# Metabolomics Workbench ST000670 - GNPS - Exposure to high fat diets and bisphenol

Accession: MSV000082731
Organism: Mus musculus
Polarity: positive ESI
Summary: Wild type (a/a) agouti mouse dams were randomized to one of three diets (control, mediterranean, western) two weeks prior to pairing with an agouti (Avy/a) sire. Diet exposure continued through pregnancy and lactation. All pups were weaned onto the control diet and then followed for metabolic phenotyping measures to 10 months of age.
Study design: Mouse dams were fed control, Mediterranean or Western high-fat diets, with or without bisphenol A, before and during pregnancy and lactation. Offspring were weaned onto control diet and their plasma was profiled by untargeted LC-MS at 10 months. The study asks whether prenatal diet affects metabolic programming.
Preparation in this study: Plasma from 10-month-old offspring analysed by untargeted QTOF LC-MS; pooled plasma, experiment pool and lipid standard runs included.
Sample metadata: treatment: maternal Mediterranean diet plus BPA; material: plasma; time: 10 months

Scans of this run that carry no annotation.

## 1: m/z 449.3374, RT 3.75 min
vs > 50 % | 59.062
s 15–50 % | 413.266 449.336 429.246
m 4–15 % | 423.350 429.323
w ≤ 4 % | 429.370 423.318 423.189

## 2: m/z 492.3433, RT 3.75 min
vs > 50 % | 478.388 102.128
s 15–50 % | 492.347 363.173 419.232 449.341 413.260
m 4–15 % | 429.237 475.300 478.462 60.084 391.293 478.219 449.363
w ≤ 4 % | 149.020 478.354 437.284 101.110

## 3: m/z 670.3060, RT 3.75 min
vs > 50 % | 653.279
s 15–50 % | 670.310 597.220 478.393
m 4–15 % | 492.402 653.359 492.344 475.298 541.159 363.174 419.228 251.047 478.362 597.291
w ≤ 4 % | 307.114

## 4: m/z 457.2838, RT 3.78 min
vs > 50 % | 436.342 391.283 457.285 149.023
s 15–50 % | 401.223 167.034
m 4–15 % | 279.161 341.238 345.164 415.302 397.292 381.289 359.246 359.267 397.262
w ≤ 4 % | 355.248 436.397 289.101

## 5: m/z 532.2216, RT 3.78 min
vs > 50 % | 532.220 417.157
s 15–50 % | 457.284
m 4–15 % | 401.224 147.019 165.030 391.284 361.099 436.340 305.032 345.162 457.371 341.237
w ≤ 4 % | 359.241 457.345 397.291 147.114 229.003

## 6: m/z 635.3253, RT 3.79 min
vs > 50 % | 635.322 532.221
s 15–50 % | 417.158 579.265 523.196
m 4–15 % | 361.096 467.136 219.175
w ≤ 4 % | 335.174 279.114 618.186 532.370 165.032 228.999 271.202 457.289 147.022 163.109

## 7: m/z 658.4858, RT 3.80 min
vs > 50 % | 658.487 635.323
s 15–50 % | 177.091 579.267
m 4–15 % | 617.180 523.198 652.354
w ≤ 4 % | 467.134 652.139 133.064 459.254 652.388 616.172 219.172 271.207

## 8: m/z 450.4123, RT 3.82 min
vs > 50 % | 59.062 401.342 347.315
s 15–50 % | 450.413 433.389 151.096 383.332 60.083
m 4–15 % | 391.285 60.064 133.086 149.021 89.061 401.215
w ≤ 4 % | 285.274 401.241 365.319 408.260

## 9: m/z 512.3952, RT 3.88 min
vs > 50 % | 512.401
s 15–50 % | 177.090 421.366 327.195 495.368 467.374
m 4–15 % | 477.358 379.356 449.362 133.065 407.351 477.395 431.353 133.085
w ≤ 4 % | 363.326 335.329 417.337 389.341

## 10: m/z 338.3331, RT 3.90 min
vs > 50 % | 336.327 319.300
s 15–50 % | 338.337
m 4–15 % | 301.289
w ≤ 4 % | 135.118 133.096 101.060 275.274 321.304 266.250 249.221 263.237 310.307 198.186 280.264 238.217

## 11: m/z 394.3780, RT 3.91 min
vs > 50 % | 59.062
s 15–50 % | 394.378 358.309
m 4–15 % | 151.027 149.022 374.286 150.025 195.123 377.321 152.031 377.353
w ≤ 4 % | 133.085 374.216 169.038 198.119

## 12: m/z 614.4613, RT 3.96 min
vs > 50 % | 614.462
s 15–50 % | 177.090
m 4–15 % | 496.374 496.340 415.231 555.165 133.064
w ≤ 4 % | 453.332 414.267 554.282 184.074 478.330 478.363 494.762 478.391 597.451

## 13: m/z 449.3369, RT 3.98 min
vs > 50 % | 59.063 449.337
s 15–50 % | 383.331

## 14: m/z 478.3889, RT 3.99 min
vs > 50 % | 88.113
s 15–50 % | 478.388
m 4–15 % | 435.169 436.171 229.002 88.076
w ≤ 4 % | 183.041

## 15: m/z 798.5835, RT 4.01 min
vs > 50 % | 391.284
s 15–50 % | 149.023
m 4–15 % | 279.158 167.034 371.099
w ≤ 4 % | 780.556 355.071 261.148 628.191

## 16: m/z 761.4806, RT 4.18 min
vs > 50 % | 761.483 219.173
m 4–15 % | 326.341 744.457 184.073 179.106
w ≤ 4 % | 688.394 436.342 701.399 632.332 614.177

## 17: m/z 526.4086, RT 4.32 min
vs > 50 % | 526.411 177.090
s 15–50 % | 327.181
m 4–15 % | 133.064
w ≤ 4 % | 509.380 184.072 133.082 508.363

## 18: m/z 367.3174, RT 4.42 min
vs > 50 % | 326.343 367.318
m 4–15 % | 284.296 309.225 220.969 326.223
w ≤ 4 % | 322.309 280.091 325.311 284.163 326.251

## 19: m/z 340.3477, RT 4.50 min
vs > 50 % | 340.348
s 15–50 % | 312.326
m 4–15 % | 323.321 305.315
w ≤ 4 % | 69.071 270.274 71.088 150.134 97.100 135.117 98.106 58.076 55.056 95.086 81.071 323.212 84.090

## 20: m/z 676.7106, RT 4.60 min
vs > 50 % | 338.341 339.345
m 4–15 % | 321.315 322.318 303.304 304.307

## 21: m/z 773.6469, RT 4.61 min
vs > 50 % | 436.309 773.642
s 15–50 % | 338.341 339.345
m 4–15 % | 676.676 322.319 321.315 394.299 303.304 436.404 304.307 184.072 435.401 454.320 496.365
w ≤ 4 % | 391.284

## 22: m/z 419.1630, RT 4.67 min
vs > 50 % | 417.158
s 15–50 % | 419.164
m 4–15 % | 229.002 147.116 361.096 223.051 271.206 335.175 215.143 279.116
w ≤ 4 % | 305.035 149.025 417.253 415.826 159.080 165.030 337.180

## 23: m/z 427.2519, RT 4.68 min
vs > 50 % | 417.160 427.251
s 15–50 % | 419.165
m 4–15 % | 229.003 271.203 419.311 149.025 335.183 88.112 305.031 307.038
w ≤ 4 % | 232.994 247.011 229.021 297.062 281.067 241.065 197.013

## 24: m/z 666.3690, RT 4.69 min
vs > 50 % | 621.310 666.367
m 4–15 % | 509.184 565.246 453.122
w ≤ 4 % | 279.114 335.176 433.153 223.051

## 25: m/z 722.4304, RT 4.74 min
vs > 50 % | 722.426 621.309
s 15–50 % | 102.129
m 4–15 % | 708.411 509.183
w ≤ 4 % | 565.245

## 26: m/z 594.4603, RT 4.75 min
vs > 50 % | 565.246 509.185
s 15–50 % | 223.052 184.072 453.121 397.383 279.115
m 4–15 % | 576.439 397.056 335.176 271.206 104.107 215.142 241.063 297.130
w ≤ 4 % | 569.245 411.393 321.027

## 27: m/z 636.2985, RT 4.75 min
vs > 50 % | 594.448
s 15–50 % | 509.184 565.249 184.074
m 4–15 % | 576.439 397.383 453.118 621.309
w ≤ 4 % | 563.445

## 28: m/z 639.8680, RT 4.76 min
vs > 50 % | 622.312 623.316
s 15–50 % | 510.189 566.251 511.191 567.254
m 4–15 % | 509.185 454.127 223.052 336.181 279.114 453.122 280.118 335.177 565.247 272.209 224.055
w ≤ 4 % | 455.129

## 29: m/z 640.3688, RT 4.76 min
vs > 50 % | 623.314
s 15–50 % | 511.190 567.253 510.188
m 4–15 % | 622.314 566.251 455.128 454.126
w ≤ 4 % | 336.180 223.051 280.117 509.184 337.183 279.114 335.177 272.208 224.055

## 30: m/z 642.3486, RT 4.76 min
vs > 50 % | 623.314 511.190 625.320 510.187
s 15–50 % | 455.127 567.252 454.124 223.051 642.348
m 4–15 % | 224.054 280.116 569.260 279.113 513.194 281.120 509.185 336.180 566.250
